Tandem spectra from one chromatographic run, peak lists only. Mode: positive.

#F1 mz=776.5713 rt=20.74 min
质荷比, 相对强度
339.2967, 0.07
424.2333, 0.06
425.3436, 0.06
465.1524, 0.13
474.5281, 0.06
526.5482, 0.13
548.0071, 0.08
591.6366, 1.00
655.5441, 0.06
678.7371, 0.15
691.1458, 0.06
704.6880, 0.07
716.3967, 0.09
718.5203, 0.10
730.7849, 0.06
746.1267, 0.06
758.4260, 0.08
759.5903, 0.12

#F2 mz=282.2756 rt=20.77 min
质荷比, 相对强度
81.0995, 0.03
95.1094, 0.04
97.0705, 0.04
107.0952, 0.03
109.1313, 0.02
121.1154, 0.04
135.1379, 0.08
137.1629, 0.03
149.1288, 0.04
177.0490, 0.03
207.2380, 0.02
211.1775, 0.30
222.1727, 0.02
247.2346, 0.16
252.2349, 1.00
262.2962, 0.02
264.1971, 0.89
265.2331, 0.74

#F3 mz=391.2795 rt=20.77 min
质荷比, 相对强度
95.0843, 0.07
109.0998, 0.05
123.1154, 0.03
137.1307, 0.03
148.9884, 0.06
149.0212, 1.00
166.9986, 0.07
167.0313, 0.09
181.0234, 0.54
211.2027, 0.05

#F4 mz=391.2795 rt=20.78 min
质荷比, 相对强度
113.0795, 0.19
148.9332, 0.65
166.9752, 0.18
180.9691, 0.12
211.1732, 0.04
260.0961, 0.02
261.1350, 0.16
279.0737, 1.00
373.2626, 0.07

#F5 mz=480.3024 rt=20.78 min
质荷比, 相对强度
104.1057, 0.21
155.0083, 0.04
181.0234, 0.05
184.0707, 0.07
240.0960, 0.08
265.2488, 0.04
308.2902, 0.06
339.2846, 1.00

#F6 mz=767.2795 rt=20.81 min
质荷比, 相对强度
214.9497, 0.03
359.0417, 0.04
369.0624, 0.02
399.0726, 1.00
415.1032, 0.15
417.0832, 0.12
433.1135, 0.57
767.2778, 0.09

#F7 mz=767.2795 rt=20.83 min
质荷比, 相对强度
399.0582, 0.19
415.0581, 0.62
415.9982, 0.01
433.1804, 0.02
767.2833, 1.00

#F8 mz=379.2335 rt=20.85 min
质荷比, 相对强度
250.0408, 0.35
361.3458, 0.18
362.1739, 1.00

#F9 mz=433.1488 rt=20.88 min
质荷比, 相对强度
159.0074, 0.03
187.0350, 0.03
208.9160, 0.04
210.9258, 0.05
215.0555, 0.12
223.0152, 0.10
244.9282, 0.15
271.2345, 0.10
279.0684, 0.33
318.9008, 0.06
320.9251, 0.92
322.8746, 0.41
335.1200, 0.57
335.7627, 0.03
377.0658, 1.00
415.3022, 0.04
416.2641, 0.03
433.1506, 0.59

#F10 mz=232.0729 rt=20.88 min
质荷比, 相对强度
105.0322, 0.13
174.1251, 0.01
177.0673, 0.01
203.0697, 0.01
204.0777, 0.17
222.0877, 0.01
232.0722, 1.00

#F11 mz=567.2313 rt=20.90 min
质荷比, 相对强度
101.0820, 0.05
104.1055, 0.09
184.0705, 1.00
215.0224, 0.11
234.7661, 0.05
299.1918, 0.12
391.0749, 0.06
394.2430, 0.06
429.3085, 0.11
440.7956, 0.06
500.2498, 0.06
509.0333, 0.09
509.2660, 0.11

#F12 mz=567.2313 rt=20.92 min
质荷比, 相对强度
429.4611, 0.15
463.2615, 0.11
491.5050, 0.09
504.3837, 0.10
505.3022, 0.09
507.2347, 0.10
509.2533, 1.00
509.9773, 0.14
511.2793, 0.13
521.3849, 0.13
522.4613, 0.18
523.2751, 0.09
537.2759, 0.08
544.3765, 0.09
548.5071, 0.17
549.4171, 0.68
550.3452, 0.29
559.6342, 0.08

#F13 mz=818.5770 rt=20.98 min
质荷比, 相对强度
184.0752, 0.05
309.2460, 0.05
341.1698, 0.05
429.2975, 0.04
549.3162, 0.04
562.6769, 0.04
563.5184, 0.04
631.7251, 0.04
633.5251, 1.00
728.3005, 0.04
731.6387, 0.13
733.4983, 0.05
759.3237, 0.06
761.6115, 0.05
763.3148, 0.05
775.4905, 0.05
801.0033, 0.16
801.6600, 0.61

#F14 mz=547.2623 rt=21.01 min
质荷比, 相对强度
316.2563, 0.05
415.3598, 0.04
433.0595, 0.04
453.2765, 0.06
485.4014, 0.10
489.3036, 0.07
490.2944, 0.32
491.2346, 1.00
500.4297, 0.05
503.2924, 0.23
504.2415, 0.13
505.1294, 0.04
514.3305, 0.06
518.4222, 0.05
529.3453, 0.67
530.4016, 0.47
532.0988, 0.06
538.6643, 0.07

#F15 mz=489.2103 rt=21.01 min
质荷比, 相对强度
117.0084, 0.04
147.0186, 0.16
165.0288, 0.05
175.0126, 0.02
241.0592, 0.03
321.0243, 0.66
347.0753, 0.02
377.0863, 1.00
433.1481, 0.20
489.2092, 0.32

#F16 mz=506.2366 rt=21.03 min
质荷比, 相对强度
250.3066, 0.12
365.3791, 0.25
433.1016, 0.14
446.3438, 0.05
447.2602, 0.02
448.2208, 0.03
458.2850, 0.03
461.6948, 0.03
488.2472, 0.16
489.2203, 1.00
490.3096, 0.02
497.4636, 0.05

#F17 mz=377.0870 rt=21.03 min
质荷比, 相对强度
91.0533, 0.03
117.0087, 0.06
147.0188, 0.53
165.0291, 0.17
175.0132, 0.10
223.0490, 0.13
231.0750, 0.02
241.0593, 0.11
244.9942, 0.04
254.9783, 0.03
321.0247, 1.00
377.0869, 0.82

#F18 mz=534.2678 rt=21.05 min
质荷比, 相对强度
147.0186, 0.04
147.1146, 0.03
244.9939, 0.22
321.0244, 0.23
377.0864, 0.53
433.1480, 1.00

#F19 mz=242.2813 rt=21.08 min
质荷比, 相对强度
123.1297, 0.17
141.1198, 0.10
142.1785, 0.23
168.1360, 0.09
183.1773, 0.24
206.2065, 0.11
214.2547, 0.18
224.1711, 0.86
225.1499, 1.00

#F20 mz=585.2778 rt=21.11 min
质荷比, 相对强度
97.0749, 1.00
101.8696, 0.02
179.1363, 0.03
189.8563, 0.02
195.1992, 0.03
312.3385, 0.03
321.0663, 0.02
324.7597, 0.03
402.3118, 0.03
433.1301, 0.03
499.2009, 0.04
515.1962, 0.02

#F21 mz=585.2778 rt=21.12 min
质荷比, 相对强度
371.3709, 0.11
422.4055, 0.12
440.1511, 0.08
473.4121, 0.08
486.5939, 0.06
499.1883, 0.13
503.4374, 0.13
509.4141, 0.07
511.2943, 0.08
524.6111, 0.08
525.2299, 0.17
527.1843, 0.14
565.7508, 0.06
566.7100, 0.19
567.4186, 1.00
568.4105, 0.42
575.7531, 0.07
576.9240, 0.07

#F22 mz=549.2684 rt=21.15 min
质荷比, 相对强度
184.1457, 0.08
185.1002, 0.08
207.9889, 0.15
374.1460, 0.07
433.2176, 0.20
434.1946, 0.13
443.2776, 0.26
444.3831, 0.45
461.2997, 0.47
462.3941, 0.35
489.2965, 0.09
491.5185, 0.18
493.0322, 0.10
504.4450, 0.08
530.5721, 0.21
531.4422, 1.00
532.3742, 0.25
540.6883, 0.23

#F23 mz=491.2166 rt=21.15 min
质荷比, 相对强度
93.0234, 0.03
117.0084, 0.26
118.0121, 0.05
147.0183, 0.15
148.0218, 0.04
165.0284, 0.06
184.0706, 0.13
321.0237, 0.17
322.0276, 0.27
323.0291, 0.39
348.0830, 0.04
349.0809, 0.07
377.0845, 0.09
378.0891, 0.46
379.0914, 0.89
434.1509, 0.27
435.1533, 1.00
491.2122, 0.86

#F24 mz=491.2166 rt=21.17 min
质荷比, 相对强度
275.1440, 0.02
329.0929, 0.03
378.3285, 0.08
379.1555, 0.12
404.7852, 0.02
430.8413, 0.03
433.1618, 0.02
434.1721, 0.33
435.1471, 1.00
436.2736, 0.02
464.2171, 0.02
472.3109, 0.02
473.2999, 0.06
475.0323, 0.02

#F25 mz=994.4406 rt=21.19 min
质荷比, 相对强度
586.3242, 0.50
604.6591, 0.58
606.3772, 0.38
642.0250, 0.61
771.5193, 0.67
854.6765, 0.39
859.4026, 0.48
907.4734, 0.78
910.0352, 0.39
916.8447, 0.43
931.1127, 0.38
933.5743, 0.71
935.8671, 0.38
948.7554, 0.45
950.4413, 0.65
958.7268, 0.97
977.4182, 0.93
986.0465, 1.00

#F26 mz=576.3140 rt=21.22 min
质荷比, 相对强度
95.0843, 0.05
119.0840, 0.56
129.9098, 0.02
133.0632, 0.07
133.0841, 0.07
164.9194, 0.03
165.0880, 0.03
170.0414, 0.03
184.0706, 1.00
251.0965, 0.02
263.1243, 0.07
277.2130, 0.05
358.1895, 0.02
377.0865, 0.18
409.1031, 0.04
423.0545, 0.03
433.1472, 0.41
495.0700, 0.03

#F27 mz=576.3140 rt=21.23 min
质荷比, 相对强度
184.0346, 0.17
365.2509, 0.04
413.3333, 0.04
427.3779, 0.06
433.2040, 1.00
444.1068, 0.05
491.9898, 0.04
513.1907, 0.05
516.4191, 0.07
517.4092, 0.05
518.2421, 0.04
520.2966, 0.13
528.4782, 0.04
531.2711, 0.74
531.9872, 0.04
558.3204, 0.24
559.3227, 0.50
567.6060, 0.05

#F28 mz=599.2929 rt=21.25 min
质荷比, 相对强度
371.2599, 0.14
454.3981, 0.09
461.3203, 0.09
470.2743, 1.00
511.3021, 0.14
517.1942, 0.11
526.2458, 0.66
532.2419, 0.08
536.1566, 0.10
539.2703, 0.28
540.3780, 0.12
541.2070, 0.13
543.1357, 0.13
553.5874, 0.11
555.2824, 0.17
581.3319, 0.44
582.4351, 0.24
590.4839, 0.15

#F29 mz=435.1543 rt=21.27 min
质荷比, 相对强度
210.8772, 0.06
217.1689, 0.06
228.9292, 0.09
247.0049, 0.05
273.1707, 0.05
279.1579, 0.08
280.1746, 0.06
281.1024, 0.12
320.8853, 0.33
321.9740, 0.08
323.0140, 0.70
324.9402, 0.23
335.1950, 0.14
337.1077, 0.48
377.2195, 0.04
378.0630, 0.30
379.0779, 1.00
417.3834, 0.08

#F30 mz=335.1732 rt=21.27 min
质荷比, 相对强度
95.0843, 0.01
109.0996, 0.01
123.1153, 0.01
159.0783, 0.02
193.0387, 0.01
205.0387, 0.01
213.1609, 0.01
215.1396, 0.04
223.0485, 0.06
243.1708, 0.19
269.1873, 0.01
271.2016, 0.08
277.1315, 0.02
279.1105, 0.12
281.1265, 0.02
283.1420, 0.03
295.1414, 0.10
335.1725, 1.00

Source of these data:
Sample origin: Homo sapiens
Mass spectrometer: LTQ Orbitrap Velos
Sample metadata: time: 48 h; material: cultured lung cells, lipid extract; treatment: mock infection; method: lipidomics LC-MS/MS, positive mode, C18 column, LTQ Orbitrap Velos; extract: MPLEx chloroform/methanol, organic phase (lipids); strain: Calu-3
Project: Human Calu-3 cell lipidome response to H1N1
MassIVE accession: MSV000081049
